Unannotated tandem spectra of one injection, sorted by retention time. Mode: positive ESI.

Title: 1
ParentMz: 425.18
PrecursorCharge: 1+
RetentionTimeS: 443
moz: [157.101,177.091,213.091,227.108,241.124,269.117,273.113,287.128,305.138,315.123,329.138,347.149,375.141,393.152]
int: [0.61,0.63,0.60,0.63,0.70,0.74,0.63,0.89,0.68,0.81,0.76,1.00,0.67,0.83]

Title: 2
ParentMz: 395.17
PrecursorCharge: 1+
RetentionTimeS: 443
moz: [211.113,215.107,229.122,257.118,271.133,285.112,289.143,299.128,317.138,335.149,345.133,363.144,377.155,395.169]
int: [0.18,0.19,0.22,0.21,0.20,0.16,0.16,0.21,0.26,0.18,0.16,0.20,0.19,1.00]

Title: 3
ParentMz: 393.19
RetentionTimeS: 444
moz: [227.108,255.102,255.138,269.154,283.132,287.164,297.148,315.159,329.175,343.155,357.172,361.167,375.181,393.192]
int: [0.29,0.27,0.29,0.31,0.26,0.27,0.31,0.42,0.31,0.25,0.30,0.28,0.47,1.00]

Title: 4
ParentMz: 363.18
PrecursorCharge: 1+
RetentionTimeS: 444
moz: [157.101,171.117,215.107,225.128,243.139,257.154,271.168,285.148,299.164,303.159,317.175,327.159,345.171,363.180]
int: [0.24,0.22,0.25,0.24,0.30,0.35,0.25,0.38,0.40,0.33,0.34,0.25,0.52,1.00]

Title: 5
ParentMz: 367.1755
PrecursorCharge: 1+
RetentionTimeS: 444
moz: [173.097,187.112,201.128,215.107,229.123,261.149,271.133,275.128,289.144,303.159,317.138,335.149,349.165,367.174]
int: [0.54,0.50,0.51,0.73,0.68,0.51,0.71,0.50,0.92,0.54,0.62,0.53,0.58,1.00]

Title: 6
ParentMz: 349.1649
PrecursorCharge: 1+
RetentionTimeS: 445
moz: [171.117,197.133,211.112,225.128,229.122,243.138,271.133,285.149,289.143,303.159,317.138,331.154,331.191,349.164]
int: [0.15,0.15,0.17,0.17,0.19,0.20,0.23,0.21,0.21,0.24,0.17,0.30,0.21,1.00]

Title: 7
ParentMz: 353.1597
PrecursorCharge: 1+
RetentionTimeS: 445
moz: [145.101,149.096,173.096,187.112,191.106,205.123,215.107,219.102,229.123,233.117,261.113,275.128,335.186,353.158]
int: [0.47,0.36,0.74,0.41,0.39,0.48,0.54,0.77,0.34,0.56,0.52,0.44,0.44,1.00]

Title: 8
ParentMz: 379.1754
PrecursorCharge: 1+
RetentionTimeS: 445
moz: [213.127,227.108,241.122,255.138,259.133,273.148,283.133,301.143,315.159,319.154,333.170,347.149,361.165,379.174]
int: [0.20,0.20,0.25,0.24,0.20,0.28,0.21,0.35,0.22,0.22,0.20,0.26,0.33,1.00]

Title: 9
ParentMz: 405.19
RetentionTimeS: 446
moz: [107.086,119.086,157.101,173.096,225.129,267.139,281.154,309.148,327.159,341.176,345.171,359.187,387.181,405.191]
int: [0.13,0.13,0.16,0.13,0.13,0.15,0.18,0.14,0.19,0.17,0.20,0.13,0.27,1.00]

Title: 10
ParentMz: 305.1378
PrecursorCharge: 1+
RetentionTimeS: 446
moz: [93.070,95.049,121.065,135.081,143.086,157.102,171.117,185.096,199.112,213.091,227.107,245.117,287.164,305.137]
int: [0.24,0.17,0.58,0.21,0.16,0.26,0.17,0.38,0.22,0.23,0.26,0.23,0.24,1.00]

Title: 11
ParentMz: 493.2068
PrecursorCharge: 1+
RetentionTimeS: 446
moz: [95.049,95.086,107.086,121.101,133.101,135.081,149.096,157.101,159.080,159.117,309.149,447.347,461.183,493.210]
int: [0.17,0.13,0.13,0.14,0.13,0.17,0.14,0.16,0.14,0.16,0.14,0.14,0.14,1.00]

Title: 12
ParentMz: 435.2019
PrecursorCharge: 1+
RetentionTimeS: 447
moz: [119.086,159.117,283.133,297.148,311.164,325.144,329.176,339.160,357.172,371.189,385.165,403.182,417.195,435.206]
int: [0.19,0.19,0.19,0.19,0.17,0.20,0.20,0.20,0.22,0.19,0.18,0.19,0.21,1.00]

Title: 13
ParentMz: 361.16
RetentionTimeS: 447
moz: [157.101,171.117,213.128,241.123,255.138,283.133,283.169,297.148,301.144,315.159,329.138,343.154,343.191,361.163]
int: [0.12,0.11,0.11,0.15,0.17,0.16,0.12,0.13,0.15,0.17,0.13,0.23,0.18,1.00]

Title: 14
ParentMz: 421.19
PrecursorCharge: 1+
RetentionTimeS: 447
moz: [107.086,157.101,159.117,199.112,269.117,283.133,325.180,329.138,343.154,357.170,361.165,389.160,403.170,421.184]
int: [0.10,0.11,0.11,0.10,0.12,0.14,0.10,0.10,0.12,0.10,0.10,0.14,0.14,1.00]

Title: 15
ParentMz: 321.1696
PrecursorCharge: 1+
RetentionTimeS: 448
moz: [145.102,159.117,173.096,201.091,201.127,215.108,215.143,229.122,243.138,257.153,261.149,275.164,303.159,321.170]
int: [0.24,0.25,0.26,0.29,0.26,0.28,0.24,0.25,0.33,0.38,0.28,0.38,0.62,1.00]

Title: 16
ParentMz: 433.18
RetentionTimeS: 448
moz: [93.070,119.086,225.128,267.138,281.153,295.133,313.143,327.158,355.154,387.181,401.159,415.174,415.214,433.184]
int: [0.07,0.06,0.06,0.06,0.08,0.08,0.06,0.07,0.07,0.06,0.11,0.08,0.07,1.00]

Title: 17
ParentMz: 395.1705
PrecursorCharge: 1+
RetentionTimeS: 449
moz: [171.117,173.097,215.108,229.122,243.139,257.117,275.127,285.112,317.138,317.175,345.136,363.143,377.155,395.169]
int: [0.20,0.17,0.19,0.23,0.18,0.25,0.20,0.20,0.26,0.18,0.17,0.21,0.18,1.00]

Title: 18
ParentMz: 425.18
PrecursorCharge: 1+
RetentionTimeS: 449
moz: [119.085,145.102,203.106,227.108,255.102,259.134,269.117,287.128,315.122,315.158,329.174,347.149,393.157,425.185]
int: [0.21,0.19,0.20,0.23,0.20,0.19,0.19,0.24,0.26,0.23,0.19,0.27,0.39,1.00]

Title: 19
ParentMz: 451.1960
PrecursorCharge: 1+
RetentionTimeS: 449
moz: [109.065,119.086,133.101,159.117,215.107,253.122,285.147,295.133,313.142,327.159,341.138,355.155,373.163,419.173]
int: [0.83,0.72,0.72,0.70,0.72,0.83,0.71,0.84,0.82,0.70,0.79,0.73,1.00,0.86]

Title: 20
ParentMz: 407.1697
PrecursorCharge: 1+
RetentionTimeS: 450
moz: [241.123,255.139,269.118,269.153,283.133,311.164,315.122,329.138,329.175,343.191,375.142,389.160,389.202,407.168]
int: [0.09,0.10,0.10,0.10,0.10,0.10,0.10,0.12,0.10,0.10,0.15,0.10,0.10,1.00]

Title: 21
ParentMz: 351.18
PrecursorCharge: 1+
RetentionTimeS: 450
moz: [171.117,185.133,213.128,227.144,231.102,231.138,273.149,287.164,291.123,301.143,305.174,315.159,333.170,351.180]
int: [0.39,0.38,0.38,0.38,0.38,0.40,0.57,0.44,0.36,0.39,0.49,0.39,0.67,1.00]

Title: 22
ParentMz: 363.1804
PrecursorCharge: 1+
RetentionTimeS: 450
moz: [133.101,215.107,225.128,243.138,257.117,257.154,285.148,299.164,303.159,317.175,327.158,331.115,345.170,363.180]
int: [0.23,0.25,0.29,0.28,0.23,0.32,0.36,0.40,0.33,0.34,0.29,0.23,0.57,1.00]

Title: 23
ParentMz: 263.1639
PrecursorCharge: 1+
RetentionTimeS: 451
moz: [119.086,133.101,147.081,157.101,159.117,161.096,189.091,203.107,203.143,207.102,217.123,245.117,245.154,263.164]
int: [0.09,0.08,0.12,0.08,0.08,0.11,0.12,0.11,0.10,0.07,0.08,0.08,0.12,1.00]

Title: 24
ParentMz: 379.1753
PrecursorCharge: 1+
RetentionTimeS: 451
moz: [171.117,213.128,241.123,255.138,269.117,273.149,287.128,301.143,319.154,329.139,333.169,347.150,361.164,379.174]
int: [0.21,0.20,0.26,0.24,0.20,0.24,0.22,0.33,0.27,0.21,0.20,0.22,0.33,1.00]

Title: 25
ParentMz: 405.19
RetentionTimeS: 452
moz: [93.070,107.086,171.116,183.117,267.138,281.153,285.148,299.164,327.159,341.174,345.170,373.165,387.179,405.191]
int: [0.13,0.13,0.13,0.13,0.15,0.16,0.16,0.14,0.17,0.14,0.19,0.15,0.20,1.00]

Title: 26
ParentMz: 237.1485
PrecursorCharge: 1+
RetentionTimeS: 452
moz: [93.070,113.060,123.081,124.088,125.096,135.117,145.101,149.133,159.117,163.112,177.128,205.123,219.138,237.149]
int: [0.07,0.08,0.35,0.07,0.17,0.08,0.11,0.06,0.07,0.05,0.15,0.09,0.10,1.00]

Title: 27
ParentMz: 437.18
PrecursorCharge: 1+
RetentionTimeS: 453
moz: [109.065,267.138,281.118,299.128,299.164,313.143,327.160,341.145,341.175,359.148,387.139,401.199,405.149,437.180]
int: [0.09,0.08,0.08,0.11,0.08,0.11,0.10,0.09,0.09,0.12,0.09,0.09,0.10,1.00]

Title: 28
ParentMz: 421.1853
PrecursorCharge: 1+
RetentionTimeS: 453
moz: [199.113,211.113,215.107,237.129,241.123,255.139,283.133,297.148,325.143,343.154,361.165,389.161,403.169,421.184]
int: [0.10,0.10,0.10,0.12,0.10,0.10,0.13,0.10,0.11,0.17,0.10,0.14,0.15,1.00]

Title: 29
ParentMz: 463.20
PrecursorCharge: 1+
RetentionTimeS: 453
moz: [107.086,109.065,119.086,135.081,145.101,147.081,237.128,279.138,283.132,413.158,431.170,445.176,447.347,463.204]
int: [0.10,0.10,0.10,0.14,0.11,0.09,0.09,0.10,0.09,0.09,0.10,0.14,0.10,1.00]

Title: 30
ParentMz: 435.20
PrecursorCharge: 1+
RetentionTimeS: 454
moz: [109.065,119.086,159.117,161.098,229.123,297.148,311.164,325.143,339.160,343.155,357.172,403.181,417.193,435.206]
int: [0.18,0.21,0.19,0.18,0.18,0.18,0.18,0.18,0.24,0.19,0.28,0.19,0.22,1.00]

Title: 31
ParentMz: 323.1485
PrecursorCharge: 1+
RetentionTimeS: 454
moz: [157.102,161.097,171.117,185.096,203.107,217.122,231.102,245.118,245.154,263.127,291.122,305.138,305.175,323.147]
int: [0.18,0.16,0.16,0.17,0.26,0.25,0.30,0.30,0.17,0.26,0.29,0.20,0.25,1.00]

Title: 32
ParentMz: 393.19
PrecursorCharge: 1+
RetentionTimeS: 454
moz: [241.123,255.103,255.138,269.122,269.153,297.148,301.143,315.159,329.175,333.171,343.154,361.126,375.180,393.191]
int: [0.35,0.32,0.40,0.28,0.42,0.36,0.33,0.53,0.31,0.30,0.33,0.29,0.44,1.00]

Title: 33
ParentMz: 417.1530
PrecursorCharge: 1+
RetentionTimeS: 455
moz: [121.101,133.101,171.117,227.107,239.107,267.137,313.143,323.164,341.138,341.176,355.191,359.147,387.140,401.199]
int: [0.54,0.53,0.61,0.51,0.54,0.66,0.59,0.59,0.54,0.67,0.82,0.54,0.80,1.00]

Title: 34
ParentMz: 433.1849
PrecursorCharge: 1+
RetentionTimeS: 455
moz: [95.086,107.086,119.086,145.102,173.097,253.123,267.138,313.144,355.154,373.165,387.183,401.157,415.170,433.185]
int: [0.07,0.07,0.06,0.07,0.08,0.06,0.08,0.07,0.08,0.07,0.06,0.12,0.10,1.00]

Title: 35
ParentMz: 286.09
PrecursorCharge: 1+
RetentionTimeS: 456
moz: [182.050,194.050,250.112,286.091]
int: [0.13,0.57,1.00,0.07]

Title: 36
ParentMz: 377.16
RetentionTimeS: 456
moz: [157.101,215.107,253.159,271.133,271.168,281.154,285.148,299.128,299.164,313.180,317.139,359.148,359.186,377.158]
int: [0.11,0.11,0.11,0.11,0.11,0.13,0.12,0.12,0.13,0.13,0.12,0.11,0.22,1.00]

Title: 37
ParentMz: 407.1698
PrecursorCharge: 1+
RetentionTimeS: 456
moz: [157.102,171.117,227.108,283.133,287.128,301.144,311.128,311.162,329.138,329.176,343.192,375.142,389.200,407.168]
int: [0.10,0.09,0.10,0.11,0.11,0.10,0.09,0.10,0.13,0.11,0.10,0.15,0.14,1.00]

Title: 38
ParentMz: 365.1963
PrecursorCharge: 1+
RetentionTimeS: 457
moz: [219.139,227.107,231.174,241.123,259.169,277.180,287.128,287.165,301.180,305.139,329.175,333.134,347.187,365.197]
int: [0.42,0.27,0.53,0.28,0.57,1.00,0.30,0.28,0.36,0.27,0.26,0.27,0.60,0.41]

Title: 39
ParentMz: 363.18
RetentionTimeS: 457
moz: [95.086,157.101,225.128,243.138,257.155,271.133,285.149,299.164,303.159,317.175,327.158,331.154,345.171,363.180]
int: [0.22,0.25,0.24,0.28,0.27,0.24,0.44,0.29,0.24,0.32,0.32,0.32,0.45,1.00]

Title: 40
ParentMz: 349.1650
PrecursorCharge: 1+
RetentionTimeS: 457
moz: [185.133,211.112,215.108,225.129,229.123,243.138,271.133,285.148,289.144,303.159,317.138,331.154,331.191,349.164]
int: [0.22,0.21,0.21,0.26,0.27,0.33,0.31,0.27,0.25,0.26,0.25,0.39,0.25,1.00]

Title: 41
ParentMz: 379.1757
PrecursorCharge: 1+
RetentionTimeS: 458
moz: [241.123,255.138,259.133,273.149,283.133,287.128,301.143,315.159,319.155,329.138,333.170,347.149,361.164,379.174]
int: [0.32,0.25,0.20,0.21,0.23,0.25,0.35,0.20,0.24,0.22,0.30,0.35,0.28,1.00]

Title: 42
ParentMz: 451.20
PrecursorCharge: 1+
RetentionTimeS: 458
moz: [105.070,133.101,135.081,271.133,313.143,327.159,331.155,341.139,355.154,373.165,415.175,419.172,433.184,447.350]
int: [0.72,0.72,0.74,0.75,1.00,0.80,0.84,0.88,0.75,0.86,0.76,1.00,0.77,0.87]

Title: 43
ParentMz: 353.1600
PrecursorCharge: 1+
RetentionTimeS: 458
moz: [145.102,173.096,187.112,201.091,215.107,229.122,233.117,243.101,261.112,275.128,293.139,303.122,321.133,353.158]
int: [0.30,0.34,0.30,0.32,0.45,0.32,0.34,0.32,0.29,0.41,0.31,0.25,0.36,1.00]

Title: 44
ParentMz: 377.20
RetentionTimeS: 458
moz: [211.113,239.108,271.133,271.167,285.113,285.148,299.128,299.164,313.180,317.138,341.176,345.132,359.186,377.196]
int: [0.28,0.34,0.28,0.30,0.28,0.34,0.30,0.40,0.40,0.38,0.30,0.43,0.49,1.00]

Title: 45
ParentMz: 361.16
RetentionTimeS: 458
moz: [145.101,157.101,241.124,255.138,269.116,269.155,283.133,297.149,301.143,315.158,329.140,343.154,343.191,361.163]
int: [0.09,0.09,0.11,0.11,0.09,0.11,0.13,0.10,0.14,0.12,0.11,0.18,0.16,1.00]

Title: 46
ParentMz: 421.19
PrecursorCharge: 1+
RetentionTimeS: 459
moz: [107.086,241.123,255.138,269.153,283.133,297.148,315.158,325.144,343.154,357.170,389.161,389.281,403.169,421.185]
int: [0.10,0.09,0.09,0.09,0.12,0.10,0.09,0.10,0.12,0.09,0.13,0.17,0.11,1.00]

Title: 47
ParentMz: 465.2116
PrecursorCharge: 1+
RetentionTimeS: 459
moz: [105.070,109.065,119.086,133.102,161.096,225.128,309.149,327.159,355.155,369.171,387.183,433.147,447.206,447.348]
int: [0.67,0.75,0.81,0.70,0.68,0.66,0.83,0.78,0.85,0.67,0.66,0.77,1.00,0.76]

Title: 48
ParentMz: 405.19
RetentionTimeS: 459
moz: [119.086,211.112,267.138,281.153,299.164,309.148,313.142,327.159,341.176,345.169,369.169,373.168,387.179,405.191]
int: [0.12,0.12,0.12,0.16,0.13,0.16,0.13,0.19,0.16,0.12,0.15,0.15,0.20,1.00]

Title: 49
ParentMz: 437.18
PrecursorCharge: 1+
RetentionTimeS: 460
moz: [95.049,119.086,157.102,159.117,211.112,281.117,299.128,327.122,327.159,341.174,359.149,387.140,405.149,437.178]
int: [0.11,0.11,0.09,0.09,0.09,0.09,0.11,0.09,0.11,0.09,0.08,0.10,0.14,1.00]

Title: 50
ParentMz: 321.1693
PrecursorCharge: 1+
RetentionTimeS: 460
moz: [145.102,159.117,201.091,201.128,215.108,215.144,229.123,243.102,243.139,257.154,261.148,275.164,303.159,321.168]
int: [0.10,0.10,0.12,0.10,0.11,0.11,0.10,0.09,0.13,0.12,0.12,0.14,0.23,1.00]

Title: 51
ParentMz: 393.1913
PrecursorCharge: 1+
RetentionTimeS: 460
moz: [157.102,227.108,241.123,255.137,269.154,297.148,301.143,315.159,333.170,347.186,357.170,361.165,375.180,393.191]
int: [0.24,0.24,0.29,0.24,0.23,0.30,0.24,0.41,0.24,0.26,0.24,0.29,0.33,1.00]

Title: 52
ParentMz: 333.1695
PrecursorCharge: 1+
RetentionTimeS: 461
moz: [119.086,157.101,171.117,185.097,199.112,213.127,227.143,255.139,269.153,273.149,287.164,315.159,315.196,333.169]
int: [0.18,0.18,0.19,0.16,0.16,0.19,0.21,0.21,0.23,0.32,0.30,0.39,0.18,1.00]

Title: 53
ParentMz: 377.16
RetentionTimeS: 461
moz: [81.070,157.102,171.117,211.112,225.128,253.123,257.118,257.155,285.149,299.128,299.164,313.180,359.187,377.158]
int: [0.12,0.11,0.11,0.12,0.13,0.11,0.11,0.10,0.12,0.10,0.14,0.13,0.18,1.00]

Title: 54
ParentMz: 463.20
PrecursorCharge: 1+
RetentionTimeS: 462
moz: [105.070,107.086,119.086,133.101,143.086,145.101,161.096,171.117,339.159,399.180,431.169,445.183,447.349,463.203]
int: [0.09,0.09,0.08,0.07,0.08,0.08,0.07,0.08,0.09,0.07,0.12,0.07,0.08,1.00]

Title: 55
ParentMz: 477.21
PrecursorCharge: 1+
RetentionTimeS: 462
moz: [105.070,107.085,109.065,133.102,145.101,151.076,171.117,173.096,229.122,399.180,445.188,447.350,459.198,477.216]
int: [0.14,0.16,0.14,0.15,0.14,0.14,0.13,0.13,0.15,0.15,0.16,0.14,0.14,1.00]

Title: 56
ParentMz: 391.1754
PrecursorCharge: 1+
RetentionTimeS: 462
moz: [149.024,167.034,183.117,211.112,225.128,253.123,267.138,285.149,299.164,313.143,345.170,359.149,373.165,391.174]
int: [0.84,0.09,0.09,0.10,0.11,0.11,0.12,0.13,0.09,0.13,0.12,0.13,0.15,1.00]

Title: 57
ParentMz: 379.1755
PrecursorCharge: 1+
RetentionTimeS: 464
moz: [213.128,241.122,255.138,259.132,273.148,283.133,287.128,301.143,315.159,319.154,329.138,347.150,361.163,379.174]
int: [0.20,0.24,0.26,0.20,0.21,0.21,0.21,0.31,0.19,0.20,0.20,0.24,0.26,1.00]

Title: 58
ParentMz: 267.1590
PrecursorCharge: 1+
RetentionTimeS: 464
moz: [93.070,97.065,119.086,123.081,139.076,151.076,151.112,189.127,193.123,207.138,217.123,235.133,249.148,267.159]
int: [0.14,0.30,0.14,0.15,0.14,0.16,0.14,0.22,0.36,1.00,0.47,0.95,0.14,0.93]

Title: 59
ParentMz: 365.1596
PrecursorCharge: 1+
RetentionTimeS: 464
moz: [171.117,213.128,227.108,241.123,245.117,259.133,259.170,287.128,287.164,305.138,329.175,333.133,347.186,365.158]
int: [0.16,0.16,0.14,0.18,0.17,0.16,0.15,0.16,0.17,0.18,0.17,0.15,0.23,1.00]

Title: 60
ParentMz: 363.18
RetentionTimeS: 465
moz: [145.102,197.133,229.122,243.138,257.154,271.169,285.148,299.164,303.159,317.175,327.159,331.154,345.170,363.180]
int: [0.19,0.21,0.21,0.20,0.26,0.21,0.40,0.31,0.26,0.31,0.22,0.19,0.43,1.00]

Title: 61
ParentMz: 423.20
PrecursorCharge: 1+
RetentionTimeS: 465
moz: [119.086,215.108,225.128,257.153,285.112,285.148,295.133,299.164,313.143,327.159,345.171,373.167,391.134,405.193]
int: [0.72,0.71,0.74,0.72,0.74,0.88,0.73,0.83,1.00,0.97,0.84,0.99,0.83,0.93]

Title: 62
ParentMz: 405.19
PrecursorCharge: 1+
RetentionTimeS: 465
moz: [107.086,119.086,121.102,211.113,267.139,281.155,299.165,313.144,327.160,341.176,345.172,373.169,387.179,405.191]
int: [0.11,0.11,0.11,0.11,0.13,0.15,0.12,0.10,0.18,0.11,0.14,0.13,0.17,1.00]

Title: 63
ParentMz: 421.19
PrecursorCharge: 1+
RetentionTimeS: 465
moz: [107.086,121.101,157.102,187.111,283.133,297.148,301.143,311.128,325.143,343.154,361.168,389.158,403.171,421.185]
int: [0.10,0.10,0.12,0.11,0.16,0.13,0.11,0.10,0.10,0.17,0.10,0.16,0.13,1.00]

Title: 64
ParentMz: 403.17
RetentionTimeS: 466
moz: [107.086,119.086,163.076,173.097,297.148,311.163,325.144,343.155,359.184,367.191,371.149,385.164,385.202,403.173]
int: [0.06,0.08,0.06,0.06,0.06,0.06,0.07,0.06,0.06,0.05,0.08,0.07,0.06,1.00]

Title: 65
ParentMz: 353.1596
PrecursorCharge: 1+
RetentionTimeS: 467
moz: [133.101,171.117,173.096,187.112,201.091,215.107,233.118,247.135,257.155,261.113,275.129,303.123,321.134,353.159]
int: [0.21,0.20,0.25,0.19,0.26,0.31,0.25,0.19,0.19,0.22,0.31,0.20,0.22,1.00]

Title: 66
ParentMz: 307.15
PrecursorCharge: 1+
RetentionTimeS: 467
moz: [145.101,159.117,173.096,173.133,187.112,201.128,215.107,229.123,247.133,261.149,275.128,289.144,289.180,307.153]
int: [0.23,0.29,0.25,0.22,0.38,0.29,0.23,0.34,0.45,0.31,0.34,0.32,0.42,1.00]

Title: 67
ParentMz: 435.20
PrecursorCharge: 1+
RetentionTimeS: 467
moz: [93.070,109.065,119.085,157.102,161.096,177.091,197.133,269.153,297.148,325.143,339.160,357.170,403.181,417.191]
int: [0.72,0.72,0.82,0.70,0.72,0.68,0.70,0.75,0.82,0.77,0.83,0.92,1.00,1.00]

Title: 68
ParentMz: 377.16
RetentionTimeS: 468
moz: [157.101,171.117,183.117,211.112,239.144,285.149,299.127,299.164,313.180,317.138,341.175,345.134,359.186,377.158]
int: [0.11,0.10,0.11,0.11,0.11,0.11,0.13,0.15,0.13,0.14,0.10,0.11,0.19,1.00]

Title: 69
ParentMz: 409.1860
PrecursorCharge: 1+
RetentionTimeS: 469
moz: [229.123,253.124,257.117,271.133,285.149,289.144,299.128,313.143,317.139,331.155,349.165,377.162,391.173,409.188]
int: [0.28,0.34,0.33,0.37,0.27,0.32,0.41,0.26,0.34,0.43,0.30,0.31,0.30,1.00]

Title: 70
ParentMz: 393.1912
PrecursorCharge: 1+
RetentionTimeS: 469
moz: [145.101,255.139,269.154,273.149,287.164,297.148,301.143,315.159,333.170,343.155,347.186,361.166,375.180,393.191]
int: [0.27,0.30,0.31,0.27,0.29,0.33,0.38,0.55,0.27,0.36,0.28,0.36,0.51,1.00]

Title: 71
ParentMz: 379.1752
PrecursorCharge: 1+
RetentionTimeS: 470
moz: [119.086,145.102,157.102,171.117,241.123,255.138,259.132,283.133,301.144,319.154,329.138,347.149,361.162,379.174]
int: [0.13,0.12,0.13,0.12,0.16,0.17,0.16,0.13,0.27,0.15,0.15,0.19,0.16,1.00]

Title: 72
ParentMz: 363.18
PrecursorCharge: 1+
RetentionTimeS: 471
moz: [83.049,183.117,197.133,243.138,257.154,271.134,271.169,285.149,299.164,303.160,317.176,331.155,345.171,363.180]
int: [0.22,0.20,0.21,0.23,0.23,0.20,0.21,0.28,0.22,0.25,0.26,0.26,0.31,1.00]

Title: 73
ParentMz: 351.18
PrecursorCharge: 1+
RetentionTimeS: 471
moz: [171.117,185.132,187.112,231.138,241.123,245.155,255.138,273.148,287.164,301.143,305.175,319.155,333.169,351.180]
int: [0.30,0.28,0.27,0.35,0.28,0.30,0.30,0.52,0.39,0.31,0.28,0.32,0.48,1.00]

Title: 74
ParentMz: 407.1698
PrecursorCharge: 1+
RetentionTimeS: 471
moz: [107.086,145.101,171.117,241.123,269.118,269.155,283.131,301.142,311.163,329.174,357.169,375.141,389.199,407.166]
int: [0.09,0.10,0.08,0.09,0.09,0.09,0.10,0.09,0.09,0.11,0.11,0.14,0.13,1.00]

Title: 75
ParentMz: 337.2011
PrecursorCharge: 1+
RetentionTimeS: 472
moz: [97.029,151.076,171.117,175.112,189.128,199.112,207.138,217.123,231.138,235.133,245.117,259.133,319.154,337.201]
int: [0.22,0.37,0.16,0.13,0.16,0.15,0.17,0.20,0.17,0.76,0.15,0.21,0.17,1.00]

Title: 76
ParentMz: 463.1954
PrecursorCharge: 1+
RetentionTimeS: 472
moz: [107.086,109.065,119.086,131.086,173.096,187.112,213.128,217.123,357.170,385.164,431.169,445.183,447.348,463.202]
int: [0.09,0.07,0.08,0.09,0.07,0.07,0.07,0.07,0.07,0.09,0.12,0.08,0.09,1.00]

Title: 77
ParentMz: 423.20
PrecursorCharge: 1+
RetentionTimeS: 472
moz: [157.101,171.117,229.122,243.139,267.139,271.132,285.149,299.164,313.107,313.143,327.159,345.171,391.180,405.192]
int: [0.72,0.75,0.74,0.77,0.76,0.83,0.77,0.72,0.74,1.00,0.80,0.92,0.97,0.82]

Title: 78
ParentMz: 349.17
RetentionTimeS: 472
moz: [145.102,173.097,211.113,215.107,229.123,243.139,257.154,271.133,289.143,303.159,313.180,317.139,331.153,331.191]
int: [0.58,0.56,0.57,0.55,0.81,0.72,0.57,0.87,0.90,0.71,0.55,0.57,1.00,0.91]

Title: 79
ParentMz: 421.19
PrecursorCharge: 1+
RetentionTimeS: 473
moz: [135.081,157.101,173.096,241.123,283.132,297.148,311.127,325.143,343.155,357.170,371.150,389.159,403.171,421.184]
int: [0.09,0.10,0.09,0.10,0.12,0.11,0.10,0.09,0.16,0.09,0.10,0.18,0.10,1.00]

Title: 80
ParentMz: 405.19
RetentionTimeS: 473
moz: [107.086,119.086,197.133,239.144,253.123,267.138,281.156,297.185,327.159,359.190,373.127,373.166,387.179,405.190]
int: [0.13,0.11,0.12,0.12,0.11,0.10,0.12,0.11,0.19,0.13,0.11,0.13,0.19,1.00]

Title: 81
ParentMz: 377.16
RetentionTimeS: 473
moz: [239.107,239.144,257.117,285.149,299.127,299.164,317.139,327.159,331.191,341.175,345.137,345.169,359.186,377.158]
int: [0.10,0.10,0.10,0.12,0.11,0.16,0.11,0.11,0.10,0.10,0.11,0.11,0.17,1.00]

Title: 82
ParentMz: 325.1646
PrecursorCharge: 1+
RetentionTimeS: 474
moz: [83.049,97.065,137.060,187.112,191.107,205.123,215.107,219.138,233.118,247.133,265.144,275.128,293.138,325.165]
int: [0.16,0.20,0.19,0.18,0.16,0.51,0.24,0.13,1.00,0.22,0.94,0.14,0.27,0.59]

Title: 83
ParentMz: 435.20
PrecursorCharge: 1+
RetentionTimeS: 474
moz: [109.065,119.086,123.081,173.096,237.128,297.148,325.144,339.159,343.156,357.170,385.165,399.180,403.178,417.190]
int: [0.64,0.67,0.60,0.70,0.60,0.77,0.64,0.69,0.63,0.90,0.60,0.66,0.93,1.00]

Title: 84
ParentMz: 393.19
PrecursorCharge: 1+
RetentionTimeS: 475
moz: [157.101,171.117,199.112,227.143,241.124,255.138,297.148,315.159,329.175,343.155,347.187,361.166,375.181,393.191]
int: [0.25,0.28,0.23,0.23,0.24,0.34,0.27,0.48,0.25,0.30,0.54,0.28,0.39,1.00]

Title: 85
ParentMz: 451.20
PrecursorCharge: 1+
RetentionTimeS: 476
moz: [93.070,107.086,109.065,119.086,121.101,175.112,231.139,267.138,295.132,355.153,401.159,419.172,433.187,451.203]
int: [0.11,0.11,0.13,0.14,0.12,0.11,0.10,0.11,0.10,0.12,0.12,0.15,0.11,1.00]

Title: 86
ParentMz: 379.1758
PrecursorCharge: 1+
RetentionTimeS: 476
moz: [145.101,171.117,213.128,241.123,255.139,259.133,273.148,287.128,301.143,315.158,319.154,347.149,361.164,379.173]
int: [0.16,0.20,0.20,0.23,0.21,0.22,0.18,0.20,0.29,0.17,0.19,0.21,0.21,1.00]

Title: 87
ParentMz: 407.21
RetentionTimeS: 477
moz: [227.108,241.123,269.116,283.132,283.163,301.144,311.163,329.143,329.173,343.190,347.149,375.142,389.199,407.206]
int: [0.51,0.52,0.65,0.49,0.49,0.46,0.46,0.75,0.82,0.50,0.47,0.80,0.57,1.00]

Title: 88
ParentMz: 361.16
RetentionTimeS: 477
moz: [159.117,195.118,241.123,255.138,269.119,269.154,283.133,297.148,301.144,315.159,329.138,343.155,343.190,361.163]
int: [0.08,0.09,0.09,0.13,0.09,0.11,0.13,0.08,0.14,0.13,0.10,0.15,0.15,1.00]

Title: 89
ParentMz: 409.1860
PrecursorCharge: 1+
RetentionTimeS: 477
moz: [107.086,173.096,229.122,243.138,253.122,271.133,285.148,299.127,317.139,331.154,359.149,377.159,391.175,409.191]
int: [0.17,0.18,0.22,0.21,0.19,0.32,0.24,0.21,0.23,0.22,0.24,0.24,0.18,1.00]

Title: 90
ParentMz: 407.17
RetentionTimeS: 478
moz: [173.096,241.123,255.139,269.118,269.153,283.132,301.143,311.164,329.175,357.171,375.141,375.184,389.200,407.168]
int: [0.10,0.10,0.08,0.09,0.08,0.10,0.08,0.09,0.11,0.09,0.12,0.09,0.10,1.00]

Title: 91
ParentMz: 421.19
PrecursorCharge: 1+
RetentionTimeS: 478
moz: [93.070,107.086,159.117,199.112,241.122,283.133,311.128,311.158,325.144,343.155,389.160,403.169,403.220,421.184]
int: [0.11,0.10,0.09,0.11,0.10,0.10,0.10,0.10,0.10,0.14,0.16,0.11,0.11,1.00]

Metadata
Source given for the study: environmental samples
Mass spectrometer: Q Exactive
Study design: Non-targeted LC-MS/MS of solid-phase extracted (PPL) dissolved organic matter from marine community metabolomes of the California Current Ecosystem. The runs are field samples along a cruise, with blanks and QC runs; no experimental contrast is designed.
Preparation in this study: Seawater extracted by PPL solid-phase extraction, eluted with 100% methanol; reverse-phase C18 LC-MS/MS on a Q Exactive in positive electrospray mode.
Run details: latitude and longitude as deposited: 34.85 N, 121.47 W; extract: PPL solid-phase extraction, methanol elution; material: seawater dissolved organic matter; method: C18 reverse phase, positive ESI, Q Exactive
Project: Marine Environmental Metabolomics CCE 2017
